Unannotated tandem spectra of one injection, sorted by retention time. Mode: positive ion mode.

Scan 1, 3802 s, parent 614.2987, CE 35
m/e & Abund \\
596.3624 & 100.00 \\
467.2903 & 74.56 \\
595.3425 & 70.56 \\
582.4343 & 20.67 \\
449.2676 & 20.31 \\
485.2784 & 19.54 \\
421.9286 & 17.52 \\
539.3561 & 16.50 \\
564.4547 & 12.59 \\
435.4171 & 11.22 \\
604.7651 & 11.04 \\
308.1524 & 10.87 \\
581.5173 & 10.77 \\
597.3516 & 9.86 \\

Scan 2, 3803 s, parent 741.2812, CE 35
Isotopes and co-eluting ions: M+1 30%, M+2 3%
m/e & Abund \\
594.3822 & 100.00 \\
612.3293 & 32.96 \\
723.4020 & 5.75 \\

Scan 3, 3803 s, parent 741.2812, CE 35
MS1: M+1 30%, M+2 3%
m/e & Abund \\
594.3990 & 100.00 \\
612.3460 & 40.41 \\
595.3356 & 36.91 \\
613.3829 & 12.18 \\
723.3737 & 5.43 \\

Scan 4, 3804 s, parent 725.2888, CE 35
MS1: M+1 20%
m/e & Abund \\
596.3919 & 100.00 \\
449.2074 & 15.87 \\
277.2402 & 12.76 \\
320.1419 & 11.74 \\
431.3158 & 7.04 \\
578.4140 & 6.22 \\
707.4642 & 4.67 \\
579.3166 & 4.59 \\

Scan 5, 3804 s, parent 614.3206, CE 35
m/e & Abund \\
596.2884 & 100.00 \\
595.4152 & 87.94 \\
485.2429 & 85.50 \\
467.3607 & 75.83 \\
449.3806 & 39.38 \\
466.6598 & 21.77 \\
564.2903 & 17.63 \\
581.1899 & 13.92 \\
582.2007 & 13.54 \\
539.2833 & 13.11 \\
594.1467 & 12.60 \\
578.2659 & 12.54 \\
348.3377 & 12.39 \\
569.4749 & 11.87 \\

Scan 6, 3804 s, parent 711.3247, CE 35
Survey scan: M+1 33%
m/e & Abund \\
259.1370 & 100.00 \\
566.3945 & 95.85 \\
584.2663 & 91.41 \\
693.3943 & 89.16 \\
308.2326 & 76.27 \\
419.1957 & 75.59 \\
491.3505 & 40.99 \\
582.3914 & 35.79 \\
420.3992 & 33.89 \\
386.3214 & 31.18 \\
509.4871 & 23.19 \\
437.3958 & 23.08 \\
692.4626 & 22.55 \\
233.0575 & 22.42 \\

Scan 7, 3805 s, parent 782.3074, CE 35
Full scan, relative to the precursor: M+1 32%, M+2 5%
m/e & Abund \\
653.3881 & 100.00 \\
635.3542 & 18.97 \\
327.3042 & 9.40 \\
578.3348 & 7.92 \\
455.3467 & 4.94 \\

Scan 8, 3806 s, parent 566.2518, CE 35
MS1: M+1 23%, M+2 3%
m/e & Abund \\
548.2850 & 100.00 \\
419.2753 & 43.33 \\
549.3522 & 30.91 \\
401.2889 & 23.29 \\
404.2718 & 18.90 \\
473.3051 & 13.90 \\
293.2484 & 13.37 \\
437.1294 & 13.02 \\
420.3002 & 12.35 \\
273.2585 & 11.53 \\
316.2141 & 11.33 \\
275.1945 & 10.83 \\
274.1850 & 8.87 \\
491.3079 & 8.37 \\

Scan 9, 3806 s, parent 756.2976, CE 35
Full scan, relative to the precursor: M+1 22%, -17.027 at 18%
m/e & Abund \\
627.3766 & 100.00 \\
609.2846 & 76.66 \\
681.4713 & 73.05 \\
595.3517 & 70.95 \\
724.3956 & 52.64 \\
577.2690 & 45.75 \\
591.3152 & 20.86 \\
738.3954 & 17.59 \\
431.2801 & 12.94 \\
626.7324 & 11.77 \\
417.0505 & 10.48 \\
737.5705 & 8.39 \\
381.1518 & 7.82 \\
449.3666 & 6.67 \\

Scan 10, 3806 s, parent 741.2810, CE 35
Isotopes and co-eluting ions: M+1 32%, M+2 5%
m/e & Abund \\
595.3880 & 100.00 \\
596.3438 & 69.78 \\
613.3779 & 59.18 \\
594.5085 & 28.76 \\
614.3449 & 23.62 \\
612.3365 & 9.66 \\
724.4081 & 7.73 \\
725.4343 & 5.34 \\

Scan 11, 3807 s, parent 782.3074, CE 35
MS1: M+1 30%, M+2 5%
m/e & Abund \\
653.3419 & 100.00 \\
635.3307 & 18.23 \\
578.2686 & 8.18 \\
327.2731 & 7.86 \\
455.3542 & 5.70 \\
707.3532 & 4.64 \\
764.4480 & 4.25 \\
560.4448 & 4.20 \\

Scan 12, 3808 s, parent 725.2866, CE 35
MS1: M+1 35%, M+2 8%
m/e & Abund \\
596.2828 & 100.00 \\
277.2780 & 14.58 \\
320.1396 & 11.28 \\
449.2608 & 10.66 \\
707.4742 & 5.25 \\
431.2282 & 4.63 \\
578.3356 & 4.32 \\

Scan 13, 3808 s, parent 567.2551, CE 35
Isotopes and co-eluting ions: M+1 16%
m/e & Abund \\
548.3249 & 100.00 \\
419.2845 & 53.32 \\
549.3400 & 30.71 \\
401.3042 & 21.91 \\
420.2767 & 16.35 \\
437.1921 & 16.14 \\
404.3130 & 14.53 \\
473.3186 & 14.15 \\
274.1305 & 10.71 \\
316.2150 & 10.02 \\
275.2816 & 9.62 \\
293.2828 & 8.78 \\
273.1794 & 8.65 \\
179.0588 & 8.06 \\

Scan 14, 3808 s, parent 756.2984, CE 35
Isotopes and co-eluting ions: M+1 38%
m/e & Abund \\
627.3052 & 100.00 \\
681.4670 & 70.07 \\
595.3051 & 69.68 \\
609.3362 & 58.06 \\
577.3200 & 51.66 \\
724.3814 & 30.54 \\
591.2789 & 19.09 \\
417.2575 & 13.05 \\
738.5822 & 11.16 \\
431.3904 & 10.34 \\
497.2467 & 7.73 \\
737.6677 & 6.36 \\
235.1356 & 6.29 \\
449.0930 & 6.05 \\

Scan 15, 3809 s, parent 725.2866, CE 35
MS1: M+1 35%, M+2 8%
m/e & Abund \\
596.3087 & 100.00 \\
597.4139 & 33.89 \\
449.1979 & 16.94 \\
320.1133 & 16.75 \\
277.1995 & 14.78 \\
707.3908 & 6.63 \\
431.2219 & 6.56 \\
578.3667 & 5.04 \\
579.3676 & 4.64 \\

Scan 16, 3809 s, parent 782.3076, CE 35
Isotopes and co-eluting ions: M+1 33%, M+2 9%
m/e & Abund \\
653.3895 & 100.00 \\
635.3507 & 17.70 \\
578.3342 & 8.19 \\
327.1956 & 8.12 \\
764.4382 & 5.63 \\
455.2994 & 4.35 \\

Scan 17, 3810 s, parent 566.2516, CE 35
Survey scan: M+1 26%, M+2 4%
m/e & Abund \\
548.3685 & 100.00 \\
419.2892 & 77.25 \\
549.3117 & 35.82 \\
437.2257 & 22.74 \\
420.3208 & 22.64 \\
401.2449 & 19.91 \\
404.3090 & 17.08 \\
473.3240 & 15.87 \\
275.2418 & 11.73 \\
273.2637 & 11.10 \\
316.2217 & 11.04 \\
179.0162 & 10.30 \\
274.1696 & 9.52 \\
491.3412 & 8.62 \\

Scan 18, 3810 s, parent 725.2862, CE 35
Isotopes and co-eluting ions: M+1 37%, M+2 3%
m/e & Abund \\
596.3569 & 100.00 \\
597.3246 & 30.30 \\
277.1811 & 16.19 \\
449.2126 & 15.42 \\
320.1368 & 14.09 \\
431.2934 & 7.50 \\
707.4032 & 6.38 \\
579.3341 & 4.09 \\

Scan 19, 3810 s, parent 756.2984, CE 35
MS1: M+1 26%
m/e & Abund \\
627.2544 & 100.00 \\
681.3799 & 70.36 \\
595.2730 & 58.89 \\
609.3143 & 50.49 \\
577.2503 & 34.20 \\
591.3941 & 24.07 \\
724.4424 & 22.81 \\
738.4069 & 10.94 \\
431.2815 & 10.85 \\
449.1287 & 10.56 \\
417.3243 & 7.39 \\
497.4009 & 7.14 \\
559.4274 & 7.00 \\
649.3554 & 6.49 \\

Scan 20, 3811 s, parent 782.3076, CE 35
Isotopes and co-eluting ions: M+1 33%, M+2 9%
m/e & Abund \\
653.4004 & 100.00 \\
654.4198 & 86.28 \\
636.4609 & 18.86 \\
635.3244 & 17.57 \\
327.2774 & 12.43 \\
579.3482 & 8.90 \\
455.2275 & 8.06 \\
578.2961 & 7.42 \\
765.4330 & 6.72 \\
584.3144 & 6.49 \\
764.4310 & 5.80 \\
509.1942 & 5.10 \\
707.4086 & 4.88 \\

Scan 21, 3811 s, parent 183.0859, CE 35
m/e & Abund \\
165.0075 & 100.00 \\
146.9925 & 60.79 \\
129.0399 & 11.51 \\

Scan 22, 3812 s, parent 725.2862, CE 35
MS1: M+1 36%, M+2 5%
m/e & Abund \\
596.3493 & 100.00 \\
597.3475 & 29.47 \\
449.2548 & 16.42 \\
277.1953 & 14.88 \\
320.1694 & 14.59 \\
707.3867 & 7.99 \\
431.2505 & 7.15 \\
527.3305 & 5.54 \\
579.3804 & 4.97 \\
578.3857 & 4.36 \\

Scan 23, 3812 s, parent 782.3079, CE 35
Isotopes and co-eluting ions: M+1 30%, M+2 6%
m/e & Abund \\
653.3973 & 100.00 \\
654.3981 & 90.62 \\
636.4747 & 16.55 \\
635.4429 & 15.89 \\
327.3253 & 14.06 \\
578.2321 & 12.96 \\
579.4009 & 7.89 \\
455.2736 & 7.00 \\
584.3064 & 6.63 \\
765.4596 & 6.56 \\
509.4574 & 6.10 \\
560.3627 & 5.97 \\
561.3663 & 5.01 \\

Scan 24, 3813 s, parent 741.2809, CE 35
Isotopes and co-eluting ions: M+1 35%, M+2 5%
m/e & Abund \\
595.4168 & 100.00 \\
596.4072 & 88.09 \\
613.3303 & 60.11 \\
614.4262 & 48.12 \\
594.4139 & 20.07 \\
612.2559 & 10.99 \\
724.4946 & 10.47 \\
725.5300 & 6.92 \\
551.4012 & 4.76 \\

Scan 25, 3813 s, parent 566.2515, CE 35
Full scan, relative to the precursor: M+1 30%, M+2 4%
m/e & Abund \\
419.2617 & 100.00 \\
548.3084 & 58.79 \\
437.3190 & 25.37 \\
401.2357 & 15.78 \\
491.3837 & 14.58 \\
404.3810 & 11.29 \\
473.3203 & 10.11 \\
316.2108 & 6.16 \\
273.1304 & 5.86 \\
275.2976 & 5.71 \\
274.1460 & 4.66 \\
179.1098 & 4.14 \\

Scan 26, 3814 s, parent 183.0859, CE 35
m/e & Abund \\
164.9839 & 100.00 \\
146.9704 & 65.58 \\
128.9726 & 12.13 \\
68.9394 & 4.40 \\

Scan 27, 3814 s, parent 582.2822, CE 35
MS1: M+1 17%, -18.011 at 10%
m/e & Abund \\
435.3249 & 100.00 \\
564.3921 & 22.29 \\
453.2000 & 17.07 \\
507.3489 & 16.59 \\
550.4285 & 12.36 \\
563.4851 & 4.77 \\

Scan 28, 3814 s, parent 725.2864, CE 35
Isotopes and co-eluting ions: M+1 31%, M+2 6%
m/e & Abund \\
597.3295 & 100.00 \\
598.3102 & 45.75 \\
596.3428 & 21.89 \\
320.1563 & 11.68 \\
277.1948 & 9.94 \\
708.4920 & 9.45 \\
449.1331 & 9.33 \\
450.1949 & 8.15 \\
278.2013 & 7.64 \\
579.2156 & 6.15 \\
321.1500 & 5.88 \\
528.3429 & 5.22 \\
580.3020 & 4.79 \\
451.3156 & 4.15 \\

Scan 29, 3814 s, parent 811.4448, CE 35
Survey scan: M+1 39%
m/e & Abund \\
455.3860 & 100.00 \\
793.6500 & 61.38 \\
682.4434 & 47.22 \\
730.1391 & 45.09 \\
763.5042 & 42.41 \\
695.0930 & 38.53 \\
613.4980 & 33.84 \\
630.7919 & 33.52 \\
271.3047 & 26.37 \\
432.1655 & 23.78 \\
655.8311 & 22.06 \\
378.2773 & 21.83 \\
537.2601 & 21.35 \\
362.3228 & 20.40 \\

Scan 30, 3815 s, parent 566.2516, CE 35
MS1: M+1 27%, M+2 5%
m/e & Abund \\
419.2767 & 100.00 \\
548.3317 & 37.92 \\
437.3798 & 17.33 \\
491.3203 & 11.11 \\
401.2625 & 7.76 \\
473.3914 & 7.37 \\
404.4518 & 6.45 \\
316.1688 & 4.11 \\
178.9907 & 4.02 \\

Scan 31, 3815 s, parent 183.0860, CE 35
m/e & Abund \\
164.9761 & 100.00 \\
146.9406 & 64.21 \\
129.0244 & 12.38 \\

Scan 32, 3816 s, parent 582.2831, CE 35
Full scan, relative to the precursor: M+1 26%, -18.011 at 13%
m/e & Abund \\
435.2916 & 100.00 \\
564.3834 & 19.69 \\
453.2012 & 15.66 \\
507.3102 & 12.45 \\
550.3522 & 7.62 \\

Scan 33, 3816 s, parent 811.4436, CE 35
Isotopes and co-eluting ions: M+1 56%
m/e & Abund \\
761.6765 & 100.00 \\
792.5512 & 94.14 \\
437.4632 & 60.01 \\
793.2983 & 48.93 \\
455.2663 & 44.31 \\
794.4744 & 43.46 \\
613.3204 & 43.29 \\
767.2364 & 41.97 \\
737.4575 & 41.09 \\
677.7452 & 38.70 \\
768.1522 & 36.74 \\
420.4261 & 29.03 \\
619.0280 & 27.59 \\
465.1251 & 27.49 \\

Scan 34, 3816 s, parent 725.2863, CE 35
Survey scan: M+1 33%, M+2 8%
m/e & Abund \\
597.3364 & 100.00 \\
598.3807 & 49.54 \\
596.4784 & 20.53 \\
277.2076 & 10.28 \\
708.4474 & 10.02 \\
278.2364 & 9.77 \\
320.3371 & 8.15 \\
449.2049 & 8.04 \\
321.3862 & 6.56 \\
528.3819 & 6.54 \\
450.1649 & 6.29 \\
579.2845 & 6.19 \\
580.4457 & 6.08 \\

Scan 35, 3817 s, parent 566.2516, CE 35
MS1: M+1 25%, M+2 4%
m/e & Abund \\
419.3143 & 100.00 \\
548.2806 & 25.95 \\
437.2596 & 18.58 \\
491.3748 & 9.29 \\
404.2350 & 5.00 \\
473.3998 & 4.55 \\
401.2991 & 4.33 \\

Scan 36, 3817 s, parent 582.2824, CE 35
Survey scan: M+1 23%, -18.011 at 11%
m/e & Abund \\
435.2990 & 100.00 \\
564.3486 & 23.69 \\
453.1961 & 16.69 \\
507.3223 & 15.77 \\
550.4089 & 7.53 \\

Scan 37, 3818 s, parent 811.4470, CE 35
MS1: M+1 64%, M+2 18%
m/e & Abund \\
793.4028 & 100.00 \\
664.7586 & 48.07 \\
333.1359 & 44.07 \\
767.5026 & 42.70 \\
792.3105 & 42.46 \\
775.5573 & 39.55 \\
761.9374 & 38.77 \\
437.3533 & 37.50 \\
774.4845 & 36.79 \\
531.8159 & 33.06 \\
646.4054 & 31.01 \\
771.9422 & 29.44 \\
765.5673 & 23.93 \\
455.2726 & 22.67 \\

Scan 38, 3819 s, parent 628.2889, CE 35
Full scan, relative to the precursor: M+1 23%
m/e & Abund \\
596.2227 & 100.00 \\
564.3491 & 5.94 \\
467.3451 & 4.65 \\
609.5004 & 4.07 \\

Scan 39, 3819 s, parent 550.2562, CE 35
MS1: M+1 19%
m/e & Abund \\
421.3589 & 100.00 \\
532.3377 & 70.85 \\
531.3505 & 39.31 \\
351.3505 & 38.70 \\
372.3181 & 31.20 \\
475.2979 & 20.72 \\
265.2180 & 19.80 \\
533.3842 & 16.49 \\
242.1219 & 15.43 \\
506.3502 & 14.59 \\
381.3080 & 13.38 \\
353.2523 & 11.98 \\
514.3077 & 11.94 \\
493.4207 & 11.65 \\

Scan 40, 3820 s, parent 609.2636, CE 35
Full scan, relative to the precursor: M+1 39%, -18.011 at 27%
m/e & Abund \\
591.3146 & 100.00 \\
461.3167 & 80.37 \\
479.3984 & 44.75 \\
590.4463 & 41.63 \\
577.4431 & 32.84 \\
462.3943 & 27.76 \\
573.3488 & 21.95 \\
534.2976 & 14.82 \\
274.1715 & 13.65 \\
600.3762 & 10.46 \\
581.4911 & 10.21 \\
558.2653 & 9.90 \\
578.3178 & 9.63 \\
532.3829 & 9.50 \\

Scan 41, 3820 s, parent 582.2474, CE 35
m/e & Abund \\
435.3209 & 100.00 \\
564.3616 & 25.54 \\
507.4147 & 14.82 \\
453.3158 & 13.82 \\
550.3466 & 5.92 \\
563.4866 & 5.08 \\

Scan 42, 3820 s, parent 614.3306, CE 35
m/e & Abund \\
596.4014 & 100.00 \\
467.3630 & 57.37 \\
564.3602 & 38.16 \\
595.4802 & 34.23 \\
466.3820 & 26.81 \\
485.2991 & 23.43 \\
449.2805 & 21.00 \\
539.4719 & 20.74 \\
581.5609 & 20.03 \\
582.4074 & 19.54 \\
518.6653 & 13.21 \\
454.0923 & 11.07 \\
605.3130 & 10.47 \\
307.1707 & 10.39 \\

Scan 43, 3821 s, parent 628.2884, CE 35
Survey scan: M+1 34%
m/e & Abund \\
596.2833 & 100.00 \\
564.1029 & 7.07 \\
609.3212 & 5.77 \\
467.3173 & 5.53 \\

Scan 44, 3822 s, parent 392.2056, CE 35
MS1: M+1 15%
m/e & Abund \\
146.0035 & 100.00 \\
374.2562 & 97.56 \\
257.2011 & 82.47 \\
356.3106 & 39.55 \\
149.0229 & 30.69 \\
314.3234 & 30.37 \\
128.0069 & 28.69 \\
310.2803 & 24.43 \\
268.2099 & 23.24 \\
332.3268 & 22.27 \\
272.0701 & 20.21 \\
373.3168 & 20.09 \\
229.1804 & 15.09 \\
173.1432 & 13.46 \\

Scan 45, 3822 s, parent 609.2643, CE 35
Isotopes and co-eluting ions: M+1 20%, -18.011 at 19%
m/e & Abund \\
461.2458 & 100.00 \\
591.3150 & 52.39 \\
462.3403 & 48.83 \\
573.0999 & 38.31 \\
559.4010 & 32.50 \\
533.3341 & 28.59 \\
590.4815 & 26.22 \\
577.4801 & 22.05 \\
594.5928 & 20.59 \\
479.0634 & 18.02 \\
564.4119 & 17.76 \\
563.3858 & 15.52 \\
576.7391 & 15.47 \\
480.3516 & 15.00 \\

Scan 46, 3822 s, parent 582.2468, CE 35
m/e & Abund \\
435.3414 & 100.00 \\
564.3526 & 37.21 \\
453.1722 & 15.95 \\
507.2969 & 15.33 \\
550.3500 & 6.53 \\

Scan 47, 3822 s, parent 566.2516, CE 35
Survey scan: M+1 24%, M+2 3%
m/e & Abund \\
421.3046 & 100.00 \\
420.2897 & 81.20 \\
419.2921 & 25.59 \\
439.2455 & 18.80 \\
438.2017 & 16.98 \\
550.3961 & 15.22 \\
549.5076 & 10.21 \\
493.4225 & 9.11 \\
492.3450 & 6.15 \\
274.1101 & 5.80 \\
437.2500 & 4.79 \\

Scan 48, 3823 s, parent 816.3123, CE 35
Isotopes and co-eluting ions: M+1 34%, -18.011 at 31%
m/e & Abund \\
687.3224 & 100.00 \\
669.3546 & 32.15 \\
612.3320 & 31.74 \\
741.3542 & 16.13 \\
651.4138 & 12.62 \\
594.3164 & 8.85 \\
511.4168 & 5.41 \\
798.5120 & 5.00 \\

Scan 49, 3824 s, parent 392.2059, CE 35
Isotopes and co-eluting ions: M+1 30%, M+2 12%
m/e & Abund \\
374.2509 & 100.00 \\
146.0223 & 97.07 \\
257.2031 & 74.37 \\
356.2127 & 41.97 \\
149.0258 & 27.08 \\
268.2565 & 26.32 \\
128.0284 & 25.37 \\
314.1889 & 24.46 \\
310.3102 & 23.75 \\
199.9964 & 20.40 \\
173.0796 & 18.44 \\
272.1538 & 14.69 \\
229.1651 & 14.47 \\
373.2638 & 14.05 \\

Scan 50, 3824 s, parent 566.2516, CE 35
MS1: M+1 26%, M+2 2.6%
m/e & Abund \\
421.3821 & 100.00 \\
420.2992 & 69.68 \\
419.2911 & 20.65 \\
438.3110 & 17.48 \\
550.2988 & 17.29 \\
439.2507 & 15.17 \\
493.3568 & 10.67 \\
492.4293 & 6.22 \\
437.3374 & 5.82 \\
549.3089 & 4.41 \\

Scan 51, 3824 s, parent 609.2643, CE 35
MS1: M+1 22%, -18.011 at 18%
m/e & Abund \\
461.3569 & 100.00 \\
590.5613 & 73.24 \\
591.3456 & 54.93 \\
533.4220 & 37.11 \\
577.4019 & 36.74 \\
479.2938 & 29.83 \\
576.6932 & 27.49 \\
462.3604 & 14.06 \\
573.1956 & 14.04 \\
580.1264 & 13.02 \\
480.2806 & 12.93 \\
274.1385 & 12.07 \\
549.3054 & 11.57 \\
551.3054 & 11.44 \\

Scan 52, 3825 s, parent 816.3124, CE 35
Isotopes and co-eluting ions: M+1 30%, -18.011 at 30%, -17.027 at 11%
m/e & Abund \\
687.3163 & 100.00 \\
669.3511 & 37.08 \\
612.3336 & 32.74 \\
651.4402 & 14.22 \\
741.4543 & 13.49 \\
594.3263 & 8.23 \\
798.5325 & 6.32 \\
511.3813 & 5.86 \\

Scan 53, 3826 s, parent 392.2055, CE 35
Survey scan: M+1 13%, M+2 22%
m/e & Abund \\
145.9894 & 100.00 \\
374.3136 & 88.62 \\
257.3092 & 64.70 \\
356.2963 & 39.38 \\
314.3325 & 29.71 \\
268.1858 & 28.98 \\
332.3017 & 22.27 \\
310.2270 & 20.97 \\
128.0411 & 20.23 \\
200.0541 & 17.68 \\
149.0222 & 17.20 \\
173.1175 & 16.22 \\
229.2877 & 12.90 \\
286.1631 & 12.72 \\

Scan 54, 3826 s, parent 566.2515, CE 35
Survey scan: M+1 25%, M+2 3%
m/e & Abund \\
421.3106 & 100.00 \\
420.2789 & 63.96 \\
419.3077 & 26.22 \\
439.3076 & 16.24 \\
550.3228 & 14.17 \\
438.2252 & 13.76 \\
493.3701 & 7.45 \\
492.4212 & 7.17 \\
437.1918 & 5.36 \\
549.3403 & 4.57 \\

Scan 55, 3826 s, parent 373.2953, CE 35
m/e & Abund \\
356.3726 & 100.00 \\
216.1366 & 7.09 \\
331.3623 & 6.32 \\
355.3907 & 5.16 \\
314.2921 & 4.87 \\

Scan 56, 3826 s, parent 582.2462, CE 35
m/e & Abund \\
435.3327 & 100.00 \\
564.3870 & 58.84 \\
507.3309 & 23.36 \\
453.2205 & 16.31 \\
563.6510 & 13.72 \\
550.3893 & 8.06 \\
257.3231 & 5.51 \\
489.4604 & 4.30 \\

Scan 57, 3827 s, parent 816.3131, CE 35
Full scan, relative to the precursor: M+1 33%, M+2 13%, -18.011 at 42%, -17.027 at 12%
m/e & Abund \\
687.3212 & 100.00 \\
669.3333 & 30.83 \\
612.3206 & 28.69 \\
741.2758 & 16.06 \\
651.2867 & 11.31 \\
594.3203 & 8.75 \\
798.4713 & 6.15 \\
419.2552 & 5.07 \\
723.3211 & 4.22 \\

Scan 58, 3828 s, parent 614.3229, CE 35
m/e & Abund \\
596.3098 & 100.00 \\
582.3610 & 87.11 \\
467.3419 & 56.30 \\
564.2659 & 49.05 \\
595.2712 & 38.45 \\
581.0917 & 28.17 \\
466.5276 & 27.49 \\
540.9927 & 22.71 \\
539.1412 & 18.92 \\
578.2802 & 14.89 \\
485.1731 & 13.61 \\
441.2266 & 12.57 \\
453.3205 & 12.46 \\
604.5087 & 11.07 \\

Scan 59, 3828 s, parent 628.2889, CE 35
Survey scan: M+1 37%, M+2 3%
m/e & Abund \\
596.2933 & 100.00 \\
597.3973 & 42.80 \\
611.5187 & 5.74 \\
610.5306 & 5.09 \\
564.2050 & 4.81 \\

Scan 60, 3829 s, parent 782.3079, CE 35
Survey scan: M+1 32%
m/e & Abund \\
653.3328 & 100.00 \\
654.3456 & 85.64 \\
578.2617 & 31.71 \\
579.3685 & 16.31 \\
636.4498 & 14.39 \\
635.3030 & 13.44 \\
560.3355 & 11.40 \\
561.3476 & 10.06 \\
765.3356 & 8.75 \\
764.3043 & 5.94 \\
327.2627 & 4.37 \\
551.4447 & 4.32 \\
455.3389 & 4.31 \\
708.4750 & 4.26 \\

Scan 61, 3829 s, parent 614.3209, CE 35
m/e & Abund \\
596.3381 & 100.00 \\
467.3433 & 48.80 \\
595.2671 & 39.72 \\
582.3348 & 35.86 \\
564.4227 & 29.44 \\
466.3911 & 25.56 \\
485.2975 & 25.22 \\
577.0153 & 10.50 \\
441.2529 & 9.99 \\
308.0854 & 9.77 \\
435.4363 & 9.05 \\
540.4217 & 8.69 \\
454.3350 & 7.56 \\
484.5919 & 7.16 \\

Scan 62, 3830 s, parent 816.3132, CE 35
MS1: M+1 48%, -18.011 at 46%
m/e & Abund \\
687.3962 & 100.00 \\
688.3652 & 60.60 \\
670.4175 & 28.47 \\
669.3498 & 28.05 \\
612.2582 & 27.32 \\
613.3323 & 21.53 \\
651.3985 & 15.54 \\
741.3850 & 14.01 \\
799.4716 & 12.36 \\
742.3651 & 10.22 \\
652.4857 & 9.72 \\
594.2993 & 8.20 \\
595.4541 & 7.94 \\
798.4742 & 5.55 \\

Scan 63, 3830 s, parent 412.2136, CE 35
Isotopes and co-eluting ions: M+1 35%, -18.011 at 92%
m/e & Abund \\
394.2807 & 100.00 \\
393.3506 & 83.69 \\
366.3230 & 29.57 \\
347.4259 & 27.03 \\
402.7068 & 19.46 \\
403.6786 & 17.90 \\
397.4298 & 17.83 \\
231.2644 & 16.28 \\
367.3417 & 16.27 \\
283.1423 & 15.87 \\
330.9252 & 14.94 \\
395.3581 & 13.90 \\
374.9513 & 12.08 \\
368.4157 & 11.81 \\

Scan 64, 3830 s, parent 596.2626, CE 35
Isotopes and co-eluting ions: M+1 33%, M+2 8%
m/e & Abund \\
564.2741 & 100.00 \\
467.2906 & 40.04 \\
435.2545 & 31.20 \\
565.2613 & 26.34 \\
521.3115 & 16.80 \\
578.3696 & 16.66 \\
449.2791 & 12.73 \\
579.4252 & 10.47 \\
468.3151 & 10.16 \\
489.2733 & 9.90 \\
436.2866 & 9.42 \\
546.3278 & 6.92 \\
417.2542 & 6.74 \\
265.1282 & 5.26 \\

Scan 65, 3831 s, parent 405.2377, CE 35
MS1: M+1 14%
m/e & Abund \\
387.2773 & 100.00 \\
196.0449 & 68.36 \\
213.1412 & 37.33 \\
195.1819 & 26.20 \\
276.2310 & 24.18 \\
158.9531 & 23.44 \\
388.2296 & 20.97 \\
239.1906 & 20.29 \\
294.2909 & 16.37 \\
370.2556 & 9.71 \\
130.0134 & 9.48 \\
258.2037 & 9.16 \\
184.0269 & 5.22 \\
341.1830 & 4.96 \\

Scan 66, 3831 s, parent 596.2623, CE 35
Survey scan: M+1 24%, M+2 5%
m/e & Abund \\
564.2616 & 100.00 \\
467.3894 & 33.62 \\
435.3326 & 27.39 \\
578.2999 & 14.54 \\
521.3108 & 13.87 \\
449.2602 & 12.31 \\
546.3358 & 8.37 \\
489.3355 & 6.95 \\
417.3320 & 6.62 \\
577.3755 & 4.73 \\
520.2661 & 4.63 \\

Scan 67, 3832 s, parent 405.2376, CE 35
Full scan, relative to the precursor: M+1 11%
m/e & Abund \\
387.2898 & 100.00 \\
196.1146 & 73.68 \\
213.0839 & 41.85 \\
195.0963 & 26.59 \\
276.2055 & 26.42 \\
158.9940 & 20.96 \\
388.2514 & 19.76 \\
239.0730 & 18.05 \\
294.1434 & 16.78 \\
370.3564 & 8.80 \\
258.2314 & 7.89 \\
130.0325 & 7.59 \\
197.1532 & 6.46 \\
359.3801 & 4.92 \\

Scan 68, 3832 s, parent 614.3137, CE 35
m/e & Abund \\
596.3864 & 100.00 \\
595.6448 & 74.61 \\
582.5112 & 67.14 \\
467.4905 & 57.08 \\
564.2037 & 44.87 \\
466.8271 & 30.40 \\
539.1927 & 27.71 \\
435.3996 & 24.79 \\
550.9313 & 23.66 \\
581.8372 & 20.10 \\
454.2299 & 19.96 \\
485.3669 & 18.08 \\
308.1626 & 17.80 \\
578.4594 & 17.58 \\

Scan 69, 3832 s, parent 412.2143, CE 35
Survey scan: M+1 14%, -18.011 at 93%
m/e & Abund \\
393.3336 & 100.00 \\
394.2882 & 96.19 \\
402.7952 & 29.79 \\
366.2722 & 26.17 \\
395.3766 & 20.64 \\
384.2042 & 15.19 \\
348.2154 & 13.39 \\
338.3040 & 10.85 \\
350.3528 & 10.57 \\
367.1776 & 10.54 \\
291.3520 & 10.34 \\
353.3168 & 9.52 \\
352.3775 & 9.50 \\
286.2853 & 8.95 \\

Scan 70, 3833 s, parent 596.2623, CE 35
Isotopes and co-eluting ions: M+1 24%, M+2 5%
m/e & Abund \\
564.2018 & 100.00 \\
467.3149 & 40.62 \\
565.3542 & 26.12 \\
435.2083 & 23.13 \\
521.3115 & 14.79 \\
578.3354 & 14.50 \\
449.3215 & 12.90 \\
468.4121 & 10.55 \\
579.4075 & 8.76 \\
417.3563 & 7.79 \\
546.3469 & 6.94 \\
489.3561 & 6.77 \\
436.3179 & 6.52 \\
520.4987 & 5.83 \\

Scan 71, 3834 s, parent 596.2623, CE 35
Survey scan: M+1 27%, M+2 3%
m/e & Abund \\
564.2592 & 100.00 \\
467.3727 & 30.40 \\
435.2336 & 28.69 \\
521.3033 & 18.13 \\
449.2601 & 12.29 \\
578.3823 & 11.82 \\
489.2777 & 7.06 \\
417.3342 & 6.86 \\
546.4046 & 6.67 \\
520.3366 & 5.61 \\
577.5781 & 5.00 \\

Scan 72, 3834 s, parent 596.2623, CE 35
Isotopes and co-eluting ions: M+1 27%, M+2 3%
m/e & Abund \\
564.3082 & 100.00 \\
565.3314 & 35.50 \\
467.2809 & 34.45 \\
435.2891 & 27.86 \\
521.3192 & 17.94 \\
578.2722 & 16.49 \\
449.3348 & 10.99 \\
468.3395 & 10.00 \\
417.3120 & 9.08 \\
579.3571 & 8.29 \\
489.3878 & 7.26 \\
546.3311 & 6.49 \\
436.2264 & 5.83 \\
450.3722 & 5.73 \\

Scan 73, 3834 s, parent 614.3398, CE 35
m/e & Abund \\
596.3206 & 100.00 \\
467.4012 & 48.71 \\
595.3333 & 42.14 \\
582.4847 & 26.86 \\
597.1417 & 16.11 \\
485.3939 & 14.11 \\
569.7189 & 12.47 \\
564.3873 & 12.32 \\
357.1240 & 11.82 \\
435.3603 & 11.26 \\
483.3899 & 10.27 \\
556.4238 & 9.02 \\
307.1826 & 7.44 \\
511.6212 & 6.99 \\

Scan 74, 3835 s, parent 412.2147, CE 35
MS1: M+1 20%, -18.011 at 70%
m/e & Abund \\
394.3009 & 100.00 \\
393.3401 & 95.36 \\
403.1845 & 23.63 \\
395.3152 & 22.20 \\
370.2527 & 14.67 \\
362.4025 & 12.81 \\
366.3289 & 12.81 \\
294.3091 & 10.36 \\
381.0981 & 10.11 \\
349.1493 & 9.86 \\
367.4085 & 9.45 \\
384.2670 & 9.35 \\
404.1822 & 9.18 \\
317.1627 & 8.61 \\

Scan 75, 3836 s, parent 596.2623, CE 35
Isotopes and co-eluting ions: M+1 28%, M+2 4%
m/e & Abund \\
564.2557 & 100.00 \\
467.2718 & 31.20 \\
435.2006 & 25.39 \\
578.3460 & 17.82 \\
521.3829 & 16.74 \\
449.2569 & 12.79 \\
489.2608 & 8.53 \\
520.3474 & 6.96 \\
546.3976 & 6.96 \\
417.2642 & 6.85 \\
577.3276 & 5.62 \\
552.5343 & 5.51 \\
265.0981 & 4.00 \\

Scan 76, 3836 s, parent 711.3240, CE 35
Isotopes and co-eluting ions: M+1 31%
m/e & Abund \\
566.4122 & 100.00 \\
437.1995 & 75.39 \\
584.2852 & 70.41 \\
259.1397 & 62.16 \\
419.2204 & 58.35 \\
693.4529 & 57.23 \\
692.6132 & 47.90 \\
386.3185 & 40.36 \\
582.4678 & 27.05 \\
308.1330 & 25.68 \\
342.2744 & 16.52 \\
417.1982 & 15.77 \\
509.3625 & 15.61 \\
647.4523 & 15.53 \\

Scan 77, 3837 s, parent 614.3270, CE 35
m/e & Abund \\
596.3712 & 100.00 \\
595.3325 & 44.51 \\
582.4436 & 39.16 \\
467.3147 & 30.05 \\
484.1638 & 20.15 \\
556.4504 & 16.26 \\
539.5576 & 13.60 \\
564.4030 & 13.39 \\
308.1660 & 12.65 \\
449.2538 & 11.98 \\
485.2936 & 11.02 \\
459.3728 & 9.77 \\
441.3192 & 9.17 \\
581.2524 & 9.15 \\

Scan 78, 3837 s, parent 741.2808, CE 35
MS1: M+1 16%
m/e & Abund \\
594.3476 & 100.00 \\
612.3552 & 57.81 \\
723.4450 & 17.14 \\
611.6859 & 10.27 \\
722.4338 & 7.60 \\
666.3174 & 4.02 \\

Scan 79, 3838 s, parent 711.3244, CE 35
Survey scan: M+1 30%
m/e & Abund \\
566.2963 & 100.00 \\
584.1964 & 96.29 \\
259.1927 & 78.91 \\
693.2889 & 65.67 \\
436.9763 & 38.82 \\
419.3129 & 37.52 \\
308.2012 & 35.72 \\
548.2870 & 32.81 \\
692.2352 & 26.46 \\
491.4060 & 22.97 \\
564.4469 & 21.45 \\
581.4658 & 19.53 \\
274.0806 & 17.60 \\
386.3848 & 17.05 \\

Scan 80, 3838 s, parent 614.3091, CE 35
m/e & Abund \\
596.3315 & 100.00 \\
595.5524 & 50.29 \\
467.2685 & 42.16 \\
564.3220 & 39.11 \\
484.8521 & 27.49 \\
581.6675 & 20.70 \\
449.3002 & 19.70 \\
549.7714 & 16.49 \\
605.0524 & 14.93 \\
539.4499 & 13.81 \\
582.4653 & 12.49 \\
307.2041 & 12.24 \\
441.0854 & 10.71 \\
538.3367 & 10.69 \\

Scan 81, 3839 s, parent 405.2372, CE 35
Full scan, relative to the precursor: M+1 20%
m/e & Abund \\
387.3091 & 100.00 \\
196.0772 & 89.16 \\
388.3364 & 61.43 \\
213.0656 & 58.01 \\
276.2241 & 33.62 \\
195.0671 & 28.86 \\
239.1751 & 26.44 \\
294.2352 & 22.75 \\
197.1341 & 13.98 \\
277.2345 & 13.27 \\
158.9975 & 9.95 \\
370.2930 & 8.44 \\
359.2368 & 7.97 \\
258.1629 & 7.26 \\

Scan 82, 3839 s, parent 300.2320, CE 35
m/e & Abund \\
162.0414 & 100.00 \\
188.1218 & 53.96 \\
174.1105 & 53.56 \\
258.2416 & 52.73 \\
148.0186 & 28.37 \\
202.1691 & 24.62 \\
282.2388 & 20.75 \\
134.0356 & 19.97 \\
160.0152 & 14.05 \\
281.2497 & 12.85 \\
286.0976 & 11.93 \\
283.1803 & 6.84 \\
132.0737 & 5.82 \\
216.0952 & 5.51 \\

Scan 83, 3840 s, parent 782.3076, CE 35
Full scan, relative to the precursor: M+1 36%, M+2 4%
m/e & Abund \\
653.4271 & 100.00 \\
635.3408 & 93.55 \\
560.3567 & 45.53 \\
578.3241 & 28.81 \\
532.4045 & 22.61 \\
707.3561 & 13.61 \\
764.6114 & 7.67 \\
550.3542 & 7.12 \\
327.3107 & 5.80 \\
509.3165 & 4.93 \\

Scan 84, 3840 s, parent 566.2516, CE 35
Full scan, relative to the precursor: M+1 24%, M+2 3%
m/e & Abund \\
419.2839 & 100.00 \\
548.3290 & 64.60 \\
437.2073 & 40.43 \\
420.3409 & 29.47 \\
549.3177 & 20.96 \\
401.3090 & 15.52 \\
404.2435 & 11.86 \\
491.3078 & 11.32 \\
473.3361 & 9.09 \\
438.3184 & 8.57 \\
179.0803 & 6.92 \\
316.2437 & 6.88 \\
274.1558 & 6.82 \\
259.1791 & 6.28 \\

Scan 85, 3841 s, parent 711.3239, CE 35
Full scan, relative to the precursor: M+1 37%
m/e & Abund \\
584.3303 & 100.00 \\
566.4645 & 90.82 \\
693.5721 & 75.73 \\
259.1694 & 64.06 \\
692.6033 & 40.67 \\
308.2362 & 40.58 \\
419.3079 & 32.37 \\
548.4874 & 28.25 \\
386.4514 & 23.68 \\
546.4105 & 21.46 \\
388.2162 & 20.92 \\
520.6519 & 20.56 \\
582.3436 & 19.81 \\
581.4084 & 18.90 \\

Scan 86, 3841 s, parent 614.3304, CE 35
m/e & Abund \\
596.3178 & 100.00 \\
467.2908 & 68.65 \\
485.3510 & 64.75 \\
595.2878 & 49.39 \\
582.4013 & 27.00 \\
539.3115 & 23.75 \\
308.2974 & 23.06 \\
449.3843 & 22.88 \\
564.3381 & 22.52 \\
307.0166 & 18.29 \\
598.9960 & 16.76 \\
570.4258 & 16.65 \\
435.4988 & 14.54 \\
441.2959 & 11.91 \\

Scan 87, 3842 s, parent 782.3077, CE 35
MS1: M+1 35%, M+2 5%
m/e & Abund \\
635.3185 & 100.00 \\
653.4005 & 98.05 \\
560.3414 & 52.34 \\
578.2352 & 32.10 \\
532.3640 & 17.94 \\
707.4003 & 12.81 \\
764.3312 & 12.45 \\
509.3528 & 7.54 \\
550.3790 & 5.37 \\
327.3305 & 4.11 \\

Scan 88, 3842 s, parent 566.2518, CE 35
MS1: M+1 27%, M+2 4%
m/e & Abund \\
419.2773 & 100.00 \\
548.3487 & 71.04 \\
437.1733 & 37.60 \\
420.2981 & 35.11 \\
549.4517 & 28.88 \\
401.2754 & 16.89 \\
404.2112 & 13.66 \\
491.2941 & 12.79 \\
473.3258 & 9.83 \\
274.1270 & 8.86 \\
179.0014 & 8.53 \\
438.3857 & 8.47 \\
275.2376 & 7.43 \\
402.2815 & 6.71 \\

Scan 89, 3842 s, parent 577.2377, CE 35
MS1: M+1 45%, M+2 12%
m/e & Abund \\
559.2767 & 100.00 \\
401.2162 & 18.92 \\
542.2940 & 11.57 \\
402.1862 & 10.17 \\
541.3760 & 9.08 \\
560.3441 & 6.13 \\
407.1243 & 5.44 \\
403.2844 & 4.23 \\
499.3503 & 4.19 \\

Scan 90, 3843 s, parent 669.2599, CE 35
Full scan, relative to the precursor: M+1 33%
m/e & Abund \\
308.2296 & 100.00 \\
362.3024 & 42.90 \\
651.5115 & 26.20 \\
650.4721 & 8.84 \\
539.9304 & 8.29 \\
652.9356 & 5.09 \\
334.3598 & 4.98 \\
609.4281 & 4.72 \\
639.2773 & 4.31 \\
215.0181 & 4.06 \\
475.0967 & 4.05 \\

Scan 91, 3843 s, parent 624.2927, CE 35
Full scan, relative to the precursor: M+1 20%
m/e & Abund \\
606.4750 & 100.00 \\
419.4181 & 51.86 \\
401.3570 & 45.80 \\
273.2238 & 34.08 \\
605.8072 & 30.59 \\
275.2437 & 22.46 \\
188.0924 & 19.23 \\
316.3503 & 17.26 \\
487.2315 & 12.60 \\
332.1694 & 11.39 \\
488.1487 & 11.12 \\
241.0723 & 10.30 \\
549.3069 & 10.10 \\
578.0519 & 10.06 \\

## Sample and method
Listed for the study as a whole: Petroselinum crispum, blank sample
Acquired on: LTQ-FT (Thermo Fisher Scientific)
Sample: organism: Petroselinum crispum; cultivar: Paramount; treatment: cultivation shelf grown; tissue: root
Dataset: LC-MS analysis of parsley
Repository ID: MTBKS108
